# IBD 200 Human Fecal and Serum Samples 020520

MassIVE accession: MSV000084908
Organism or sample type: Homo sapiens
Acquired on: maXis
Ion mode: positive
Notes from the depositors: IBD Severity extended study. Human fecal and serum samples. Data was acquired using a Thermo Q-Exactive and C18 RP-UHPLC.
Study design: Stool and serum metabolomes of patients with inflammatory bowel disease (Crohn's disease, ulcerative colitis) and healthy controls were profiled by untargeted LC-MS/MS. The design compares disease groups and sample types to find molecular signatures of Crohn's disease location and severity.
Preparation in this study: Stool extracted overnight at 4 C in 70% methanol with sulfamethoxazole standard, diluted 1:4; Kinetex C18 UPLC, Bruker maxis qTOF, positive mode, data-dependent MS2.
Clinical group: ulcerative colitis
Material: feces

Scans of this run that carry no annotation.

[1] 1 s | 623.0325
ProductMz,relative abundance
331.951,73
351.957,43
393.966,106
413.976,86
415.971,101
455.986,143
475.992,146
477.988,242
478.980,38
540.006,747
541.008,87
558.016,262
623.032,999

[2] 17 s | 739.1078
ProductMz,relative abundance
100.074,73
101.058,147
118.084,999
119.088,46
622.029,309

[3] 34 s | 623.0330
ProductMz,relative abundance
290.924,34
331.951,73
351.957,57
393.970,112
413.976,89
415.970,74
455.985,115
457.982,50
475.993,172
477.989,277
478.988,36
540.006,700
541.007,106
558.016,212
623.031,999

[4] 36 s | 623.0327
ProductMz,relative abundance
289.941,40
331.953,65
351.960,51
393.970,156
413.974,92
415.972,102
455.989,117
457.987,66
475.991,150
477.990,254
540.006,836
541.008,122
558.017,229
623.033,999

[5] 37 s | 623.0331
ProductMz,relative abundance
291.935,42
329.956,39
331.950,57
351.958,52
353.954,37
393.969,131
413.975,86
415.970,78
416.965,39
455.985,122
457.979,39
475.994,116
477.988,253
540.004,751
541.004,72
558.016,239
559.018,54
623.032,999

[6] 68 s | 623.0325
ProductMz,relative abundance
331.953,51
351.954,58
393.972,144
413.973,71
415.972,89
455.985,142
457.981,37
475.992,194
477.988,294
478.981,40
540.006,808
541.005,81
558.015,251
623.032,999

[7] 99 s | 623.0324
ProductMz,relative abundance
289.940,41
331.950,75
351.959,54
353.955,41
371.963,39
393.969,134
413.976,77
415.975,126
455.989,165
457.985,67
475.994,115
477.989,215
478.990,40
540.005,793
541.007,99
558.014,264
559.021,40
623.033,999

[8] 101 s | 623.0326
ProductMz,relative abundance
331.956,66
351.958,65
393.970,94
413.974,112
415.975,52
455.986,132
475.993,149
477.988,287
478.985,43
540.005,802
541.009,75
558.018,187
623.032,999

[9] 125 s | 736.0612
ProductMz,relative abundance
115.034,175
524.839,55
622.028,56
644.011,999
645.011,156

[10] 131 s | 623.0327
ProductMz,relative abundance
274.936,37
289.943,50
290.924,39
311.947,40
331.952,78
351.956,52
393.970,147
413.979,99
415.971,101
455.983,136
475.992,215
477.989,311
478.989,41
540.004,821
541.006,100
558.019,265
559.016,78
623.032,999

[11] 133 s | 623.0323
ProductMz,relative abundance
289.941,46
331.950,42
393.970,129
413.976,89
415.971,85
455.988,124
457.977,45
475.994,184
477.986,296
540.005,871
541.009,73
558.015,232
623.032,999

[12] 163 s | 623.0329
ProductMz,relative abundance
331.953,58
351.958,56
393.971,147
413.980,53
415.969,83
455.984,76
457.976,50
475.989,157
477.989,282
540.005,706
541.004,93
558.016,209
623.032,999

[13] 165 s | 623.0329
ProductMz,relative abundance
331.954,73
353.952,45
393.970,168
413.975,100
415.969,110
455.987,158
457.981,38
475.995,128
477.988,283
540.006,757
541.012,89
558.016,236
623.031,999

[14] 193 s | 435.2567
ProductMz,relative abundance
70.063,395
72.080,406
86.094,684
90.977,529
110.069,358
120.078,443
129.102,497
185.163,775
215.135,369
227.095,449
313.904,305
329.183,999
357.186,315

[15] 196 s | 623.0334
ProductMz,relative abundance
331.951,68
351.954,35
353.955,40
373.961,38
393.970,111
413.979,63
415.972,91
455.989,115
457.979,48
475.998,128
477.987,278
540.005,821
541.009,61
558.015,251
559.020,39
623.032,999

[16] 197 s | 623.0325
ProductMz,relative abundance
331.951,44
351.961,57
393.969,114
395.960,41
413.975,78
415.969,117
455.984,98
475.989,139
477.987,295
540.005,919
541.007,104
558.015,285
623.031,999

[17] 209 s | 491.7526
ProductMz,relative abundance
74.057,53
159.090,59
159.110,450
183.145,59
187.106,459
188.070,161
205.095,364
206.107,59
245.096,48
247.104,46
260.143,104
288.152,189
306.142,999
307.146,110
405.209,45
474.241,73
475.231,53

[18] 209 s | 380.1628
ProductMz,relative abundance
150.035,80
170.081,556
171.065,45
171.083,51
176.055,47
177.046,646
203.062,999
204.047,165
204.063,165
205.058,107
324.096,41

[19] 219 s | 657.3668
ProductMz,relative abundance
247.069,28
622.029,48
657.367,999

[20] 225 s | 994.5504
ProductMz,relative abundance
492.266,46
671.315,60
768.378,999
769.387,517
770.385,163
863.468,47
994.546,419

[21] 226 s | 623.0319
ProductMz,relative abundance
125.990,48
289.943,43
351.953,44
393.969,122
413.975,78
415.972,89
455.986,162
457.986,44
475.993,143
477.990,296
540.005,854
541.006,101
558.017,280
623.033,999

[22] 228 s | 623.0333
ProductMz,relative abundance
331.954,86
351.958,76
393.973,127
413.978,75
415.972,111
455.986,103
475.991,130
477.988,262
540.004,760
541.007,62
558.017,231
623.032,999

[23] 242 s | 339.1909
ProductMz,relative abundance
136.073,150
138.978,56
140.960,55
145.099,56
164.068,999
165.070,213
182.081,349
262.926,79
280.935,82
290.148,55
331.212,55

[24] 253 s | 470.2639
ProductMz,relative abundance
83.084,94
86.092,80
110.070,110
120.078,60
126.088,82
156.075,150
166.087,134
178.080,54
180.099,86
181.100,59
211.122,66
228.956,45
279.145,55
285.156,80
286.167,79
303.169,54
343.166,45
344.170,681
345.180,999
346.180,263
468.303,45
470.264,258

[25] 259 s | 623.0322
ProductMz,relative abundance
331.953,83
351.958,68
393.970,143
413.975,96
415.970,131
455.985,194
457.979,47
466.232,223
467.235,127
468.242,110
475.992,136
477.989,376
540.005,875
541.009,146
558.018,251
559.019,52
591.316,45
623.031,999

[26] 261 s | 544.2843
ProductMz,relative abundance
148.071,60
152.049,146
163.064,52
164.069,160
165.070,74
180.044,245
181.051,74
182.059,118
256.134,66
258.125,52
291.169,91
328.093,69
345.124,999
346.126,134
363.137,166
401.185,236
402.189,84
544.279,49

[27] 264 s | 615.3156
ProductMz,relative abundance
148.070,86
190.081,78
202.081,195
313.148,154
315.165,88
322.159,75
325.148,209
326.151,76
327.166,91
343.162,74
344.173,131
365.144,464
366.151,201
367.156,112
469.258,65
490.228,521
491.238,440
492.242,326
493.245,105
506.192,87
613.301,205
615.316,999

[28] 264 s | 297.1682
ProductMz,relative abundance
83.084,517
96.078,147
110.057,166
124.073,464
125.081,256
126.090,487
136.075,63
164.068,376
180.101,69
211.121,210
212.125,182
224.126,82
225.138,96
269.125,76
270.136,63
271.139,108
272.148,87
283.141,196
284.148,109
285.158,999
286.159,238
295.186,61

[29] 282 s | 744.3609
ProductMz,relative abundance
148.072,25
273.158,116
274.165,40
275.164,24
327.094,28
408.191,34
409.201,25
452.184,105
454.195,78
494.186,83
495.194,101
496.193,43
547.253,167
548.251,62
617.240,31
619.268,69
620.285,38
622.034,33
726.348,38
728.359,34
742.348,184
744.361,999

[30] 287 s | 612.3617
ProductMz,relative abundance
89.057,87
124.079,122
133.085,219
144.073,49
146.091,80
177.108,197
180.100,999
181.102,84
188.106,52
303.167,603
304.170,111
305.186,276
306.193,43
361.179,41
472.249,59
484.241,223
485.246,69
486.243,51
612.354,43
